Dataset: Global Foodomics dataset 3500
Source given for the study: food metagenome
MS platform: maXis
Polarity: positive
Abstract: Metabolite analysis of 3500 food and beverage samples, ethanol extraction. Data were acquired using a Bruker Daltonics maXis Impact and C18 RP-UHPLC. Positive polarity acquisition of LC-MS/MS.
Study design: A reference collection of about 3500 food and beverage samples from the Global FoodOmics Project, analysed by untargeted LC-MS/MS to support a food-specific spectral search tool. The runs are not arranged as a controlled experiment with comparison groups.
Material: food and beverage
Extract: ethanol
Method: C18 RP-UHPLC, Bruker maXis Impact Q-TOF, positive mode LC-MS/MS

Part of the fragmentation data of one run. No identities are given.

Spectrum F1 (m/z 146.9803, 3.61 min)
(64.928 163);(83.013 68);(84.960 62);(88.953 52);(92.018 35);(97.007 46);(105.954 81);(122.019 92);(123.023 42);(123.964 1000);(124.015 334);(142.026 37)

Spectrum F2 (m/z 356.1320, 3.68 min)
(80.948 45);(90.977 365);(143.864 31);(191.158 32);(220.935 201);(251.062 57);(269.073 711);(287.083 1000);(288.921 49);(292.088 59);(305.092 46);(310.099 137)

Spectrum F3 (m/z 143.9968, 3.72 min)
(56.965 116);(70.013 180);(79.018 1000);(84.960 331);(88.023 456);(102.970 66);(120.024 45);(121.966 146);(122.019 184)

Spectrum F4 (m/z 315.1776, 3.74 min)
(62.974 20);(80.948 25);(97.102 20);(105.034 45);(149.060 459);(166.949 20);(214.917 28);(232.928 221);(250.939 101);(315.178 1000)

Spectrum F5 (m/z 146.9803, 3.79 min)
(64.928 160);(69.034 39);(83.013 85);(84.960 51);(88.953 40);(92.018 34);(97.008 59);(105.954 81);(122.019 66);(123.964 1000);(124.015 327);(142.026 44);(146.981 35)

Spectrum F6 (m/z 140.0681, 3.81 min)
(56.965 647);(74.097 601);(97.991 48);(114.089 55);(116.002 33);(116.966 132);(116.972 21);(140.068 1000)

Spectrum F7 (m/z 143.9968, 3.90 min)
(56.965 106);(70.013 169);(79.018 1000);(84.960 280);(88.023 448);(102.970 62);(120.024 39);(121.966 145);(122.019 185)

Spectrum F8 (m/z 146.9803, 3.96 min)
(64.928 146);(69.034 36);(83.013 65);(84.960 66);(88.953 39);(92.018 41);(105.954 77);(122.019 51);(123.022 34);(123.964 1000);(124.015 287);(142.026 38);(146.980 41)

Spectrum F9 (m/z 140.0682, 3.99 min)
(56.965 646);(74.097 592);(97.991 44);(98.984 24);(114.089 56);(116.002 20);(116.965 77);(140.068 1000)

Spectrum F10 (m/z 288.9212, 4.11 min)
(84.960 98);(90.977 1000);(220.935 269);(224.897 42);(226.181 126);(237.909 43);(242.905 52);(243.101 31)

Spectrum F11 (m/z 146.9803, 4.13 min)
(64.928 146);(83.013 51);(84.960 57);(92.018 39);(97.008 32);(105.954 85);(122.019 53);(123.023 31);(123.964 1000);(124.015 246);(146.980 31)

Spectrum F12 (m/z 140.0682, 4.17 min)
(56.965 659);(74.097 555);(97.991 39);(98.984 21);(114.089 51);(116.002 24);(116.965 59);(116.972 28);(140.068 1000)

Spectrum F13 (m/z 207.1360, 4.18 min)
(84.960 1000);(102.970 179);(120.981 55);(125.986 193);(143.997 402);(162.007 38)

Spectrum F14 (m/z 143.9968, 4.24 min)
(56.965 108);(70.013 178);(79.018 1000);(84.960 227);(88.023 458);(102.970 45);(121.966 142);(122.019 139)

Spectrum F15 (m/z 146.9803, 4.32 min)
(64.928 149);(69.034 32);(83.013 58);(84.960 30);(92.018 31);(105.954 82);(122.019 58);(123.964 1000);(124.015 241);(146.981 46)

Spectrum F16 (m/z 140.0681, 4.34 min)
(56.965 520);(74.097 540);(97.991 41);(98.984 23);(114.089 51);(116.002 17);(116.965 50);(140.068 1000)

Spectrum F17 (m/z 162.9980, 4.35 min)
(69.034 43);(80.945 165);(84.960 254);(98.956 47);(100.025 62);(102.970 48);(105.034 198);(116.966 404);(117.055 69);(138.986 46);(139.982 1000);(140.030 450)

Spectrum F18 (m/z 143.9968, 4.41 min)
(56.965 107);(70.013 184);(79.018 1000);(84.960 154);(88.023 437);(102.970 32);(121.966 132);(122.019 110)

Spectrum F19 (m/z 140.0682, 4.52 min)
(56.965 601);(74.097 585);(97.991 42);(98.984 28);(114.089 56);(116.002 29);(116.965 44);(140.068 1000)

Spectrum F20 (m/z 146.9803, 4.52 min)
(64.928 156);(83.013 59);(84.960 44);(92.018 34);(105.954 70);(122.019 39);(123.964 1000);(124.015 226);(146.981 38)

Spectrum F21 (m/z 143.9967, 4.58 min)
(56.965 117);(70.013 171);(79.018 1000);(84.960 151);(88.023 436);(102.970 35);(121.966 154);(122.019 107)

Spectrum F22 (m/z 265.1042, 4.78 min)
(107.064 57);(107.085 62);(116.984 66);(122.072 105);(128.954 71);(196.929 65);(228.137 74);(265.104 1000)

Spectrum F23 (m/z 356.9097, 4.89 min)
(57.070 40);(76.984 38);(80.948 84);(81.057 37);(90.977 1000);(220.935 552);(288.922 199)

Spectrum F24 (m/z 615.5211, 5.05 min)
(59.050 110);(66.080 37);(73.043 41);(76.047 44);(117.092 67);(173.125 47);(175.133 53);(379.379 53);(464.733 47);(598.489 73);(608.595 50);(615.521 1000)

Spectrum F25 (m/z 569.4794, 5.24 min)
(65.983 58);(164.894 59);(227.978 66);(552.451 143);(569.479 1000)

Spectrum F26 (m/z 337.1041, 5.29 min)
(50.902 51);(59.958 59);(80.948 344);(90.977 111);(140.069 84);(184.960 66);(188.936 80);(232.929 283);(250.939 87);(265.822 60);(295.788 67);(337.105 1000)

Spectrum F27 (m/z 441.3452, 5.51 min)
(59.050 62);(75.904 40);(86.050 46);(90.977 294);(127.865 48);(349.377 54);(418.820 46);(441.345 1000)

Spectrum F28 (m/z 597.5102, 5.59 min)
(68.918 39);(114.844 71);(267.126 50);(281.794 59);(399.764 67);(481.204 61);(580.483 195);(594.284 53);(597.510 1000)

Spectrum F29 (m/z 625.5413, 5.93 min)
(590.506 20);(608.515 162);(609.519 23);(625.542 1000)

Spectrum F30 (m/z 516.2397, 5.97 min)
(54.074 54);(69.902 61);(140.068 59);(154.942 70);(172.953 89);(210.968 105);(222.899 65);(228.979 137);(455.186 286);(473.197 1000)

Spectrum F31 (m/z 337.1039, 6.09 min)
(80.948 458);(82.945 73);(232.929 135);(250.938 94);(337.104 1000)

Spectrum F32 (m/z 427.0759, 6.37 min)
(90.976 61);(94.082 58);(158.996 61);(170.996 225);(220.936 57);(250.937 80);(261.028 674);(279.039 1000);(297.226 54);(321.049 352);(323.354 58)

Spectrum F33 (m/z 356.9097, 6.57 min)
(57.070 34);(80.948 47);(82.945 32);(90.977 1000);(220.935 702);(283.785 38);(288.922 225)

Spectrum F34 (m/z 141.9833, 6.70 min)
(56.965 77);(70.013 181);(79.018 1000);(88.023 475)

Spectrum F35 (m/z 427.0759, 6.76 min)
(80.948 49);(82.945 66);(90.976 78);(97.867 42);(158.996 53);(170.996 175);(189.006 48);(219.017 99);(219.893 43);(232.928 68);(261.028 696);(279.038 1000);(309.303 53);(321.048 312)

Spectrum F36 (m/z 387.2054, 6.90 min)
(80.948 95);(84.868 44);(90.976 65);(155.153 44);(200.039 57);(213.005 46);(267.163 108);(285.172 1000);(298.285 50);(303.183 737);(387.205 66)

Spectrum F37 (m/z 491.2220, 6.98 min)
(59.050 87);(62.982 378);(90.977 31);(102.977 141);(120.987 684);(301.211 147);(315.226 66);(343.223 104);(365.106 85);(401.227 34);(419.238 1000);(420.241 109)

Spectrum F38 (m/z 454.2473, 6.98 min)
(80.948 46);(84.960 74);(87.044 52);(193.874 46);(281.013 50);(295.194 266);(311.139 49);(313.204 1000);(327.219 167);(331.216 423);(351.222 277);(355.217 57);(369.230 353);(413.218 90)

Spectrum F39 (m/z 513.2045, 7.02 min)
(57.070 32);(62.982 143);(71.086 31);(89.060 111);(104.992 130);(118.971 47);(132.988 30);(133.086 67);(142.969 34);(162.998 1000);(184.979 86);(359.217 30)

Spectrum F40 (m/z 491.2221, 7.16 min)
(62.982 322);(90.977 57);(102.977 152);(120.987 657);(221.808 38);(301.208 65);(303.885 38);(315.227 40);(365.104 155);(419.237 1000);(420.240 130);(462.917 35);(475.882 37)

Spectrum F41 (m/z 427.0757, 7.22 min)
(50.071 36);(80.948 48);(86.040 38);(90.977 184);(98.126 40);(158.997 53);(170.997 189);(189.007 73);(219.018 78);(261.028 687);(279.038 1000);(280.044 51);(300.777 57);(321.048 295)

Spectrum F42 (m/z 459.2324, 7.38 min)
(62.982 562);(88.997 1000);(104.992 77);(116.992 746);(118.971 144);(159.003 84);(160.982 836);(301.211 718);(302.215 64);(327.226 189);(355.223 169);(415.243 69);(459.233 501)

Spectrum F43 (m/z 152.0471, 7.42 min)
(59.073 109);(87.004 174);(88.004 1000);(88.023 154);(89.002 179);(97.009 538);(98.007 100);(100.014 205);(111.020 231);(113.964 73);(115.964 218);(133.974 129);(138.980 109);(152.047 334)

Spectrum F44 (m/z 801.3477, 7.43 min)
(88.997 242);(116.992 224);(160.982 324);(184.073 238);(299.244 57);(301.211 268);(322.748 59);(324.167 60);(365.106 1000);(459.231 567)

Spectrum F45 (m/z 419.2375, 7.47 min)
(62.982 269);(90.976 27);(102.977 129);(104.992 39);(120.987 696);(162.998 24);(301.211 97);(315.226 71);(343.223 60);(401.229 65);(419.238 1000)

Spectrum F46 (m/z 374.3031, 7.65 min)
(90.977 284);(158.964 33);(314.912 24);(374.303 1000)

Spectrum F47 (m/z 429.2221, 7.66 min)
(62.982 157);(128.992 527);(172.982 1000);(301.210 103)

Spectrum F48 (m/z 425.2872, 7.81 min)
(89.060 17);(90.977 157);(220.934 83);(258.247 17);(288.920 25);(365.105 194);(425.287 1000)

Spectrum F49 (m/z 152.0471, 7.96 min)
(78.999 62);(87.004 53);(88.004 1000);(89.002 177);(97.010 471);(98.007 85);(100.014 192);(111.020 282);(112.018 45);(115.964 204);(117.959 39);(133.975 126);(138.980 110);(152.047 71)

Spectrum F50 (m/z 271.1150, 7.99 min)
(52.000 47);(64.903 44);(142.171 56);(159.995 66);(184.889 236);(271.115 1000)

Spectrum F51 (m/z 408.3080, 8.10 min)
(57.070 83);(81.019 1000);(94.026 395);(108.042 88);(136.073 116);(150.089 124);(164.105 125);(178.120 112);(192.136 86);(206.152 127);(221.175 164);(236.162 88);(250.178 672);(266.172 207)

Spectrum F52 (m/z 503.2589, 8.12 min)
(62.982 1000);(63.058 49);(104.992 101);(116.992 67);(139.040 65);(148.982 354);(177.013 608);(205.008 422);(270.893 71);(301.210 414);(315.226 89);(343.223 370);(365.108 91);(439.254 67)

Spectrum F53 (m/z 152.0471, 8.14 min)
(78.999 70);(87.004 60);(88.004 1000);(89.002 185);(97.010 458);(98.007 78);(100.014 199);(111.020 302);(112.018 49);(115.964 216);(117.959 37);(133.975 116);(138.980 96);(152.047 69)

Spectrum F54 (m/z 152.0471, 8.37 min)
(78.999 78);(87.004 78);(88.004 1000);(89.002 183);(97.009 502);(98.007 90);(100.014 207);(111.020 312);(112.018 55);(115.964 219);(117.959 32);(133.975 134);(138.980 113);(152.047 52)

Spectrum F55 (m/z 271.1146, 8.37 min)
(57.070 78);(66.919 41);(124.087 59);(135.003 96);(184.889 490);(230.141 60);(271.115 1000)

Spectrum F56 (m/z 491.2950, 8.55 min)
(90.977 288);(365.106 46);(423.308 1000);(424.310 117)

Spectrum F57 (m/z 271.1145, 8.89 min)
(50.977 34);(51.901 37);(90.122 42);(135.003 96);(148.087 68);(184.889 504);(185.943 49);(230.139 71);(253.308 51);(271.115 1000)

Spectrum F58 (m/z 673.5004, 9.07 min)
(68.892 29);(81.070 27);(126.895 25);(158.929 27);(158.984 33);(171.025 31);(337.234 326);(369.413 32);(393.261 63);(495.141 39);(600.723 33);(673.502 1000)

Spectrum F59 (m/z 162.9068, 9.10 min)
(58.065 378);(61.029 594);(73.029 403);(85.028 1000);(90.977 477)

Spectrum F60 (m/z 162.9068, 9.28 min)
(60.081 950);(90.977 1000);(121.100 987)

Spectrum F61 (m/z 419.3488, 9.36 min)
(71.000 33);(71.086 50);(76.022 32);(113.909 41);(149.023 250);(165.827 38);(191.140 44);(202.107 39);(292.253 40);(314.796 36);(419.349 1000)
